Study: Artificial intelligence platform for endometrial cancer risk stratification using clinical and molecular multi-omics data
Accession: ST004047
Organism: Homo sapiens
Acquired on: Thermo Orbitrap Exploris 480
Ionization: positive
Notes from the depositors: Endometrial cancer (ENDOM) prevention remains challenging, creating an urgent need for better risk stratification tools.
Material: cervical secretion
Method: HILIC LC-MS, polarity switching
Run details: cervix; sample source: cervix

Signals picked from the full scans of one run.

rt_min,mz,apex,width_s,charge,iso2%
1.49,817.591,4.3e5,20,-,-
1.49,609.523,4.0e5,14,-,-
1.49,142.086,3.2e5,9,-,-
1.49,159.113,3.1e5,7,-,-
1.49,702.541,2.8e5,24,-,-
1.51,481.689,2.6e6,5,2,-
1.51,338.217,1.1e6,21,-,-
1.51,232.154,1.1e6,20,-,-
1.51,262.238,6.5e5,12,-,-
1.51,772.525,6.5e5,14,-,-
1.51,770.509,5.6e5,10,1,-
1.51,786.483,5.3e5,11,-,-
1.51,310.201,4.8e5,26,-,-
1.51,190.107,3.9e5,9,-,-
1.51,788.498,3.6e5,11,-,-
1.51,360.362,3.3e5,4,-,-
1.51,207.106,2.8e5,6,-,-
1.51,120.081,2.5e5,11,-,-
1.52,830.568,1.4e6,17,-,-
1.52,852.683,8.8e5,16,1,-
1.52,364.261,7.2e5,10,-,-
1.52,763.494,6.8e5,22,-,-
1.52,454.201,4.7e5,12,-,-
1.52,128.082,3.9e5,23,-,-
1.52,771.051,3.0e5,12,-,-
1.52,90.179,2.8e5,9,-,-
1.53,837.618,8.6e5,16,-,-
1.53,646.272,4.3e5,5,1,-
1.53,208.118,4.1e5,9,-,-
1.54,99.055,1.2e6,33,-,-
1.54,90.067,4.7e5,12,-,-
1.54,466.813,3.5e5,11,-,-
1.55,838.629,1.1e6,15,-,-
1.55,746.509,1.1e6,14,-,-
1.55,854.698,6.1e5,14,-,-
1.55,648.380,3.2e5,20,-,-
1.55,764.496,3.2e5,8,-,-
1.56,244.264,1.3e6,12,1,-
1.56,583.508,8.4e5,11,-,-
1.56,585.288,6.5e5,12,-,-
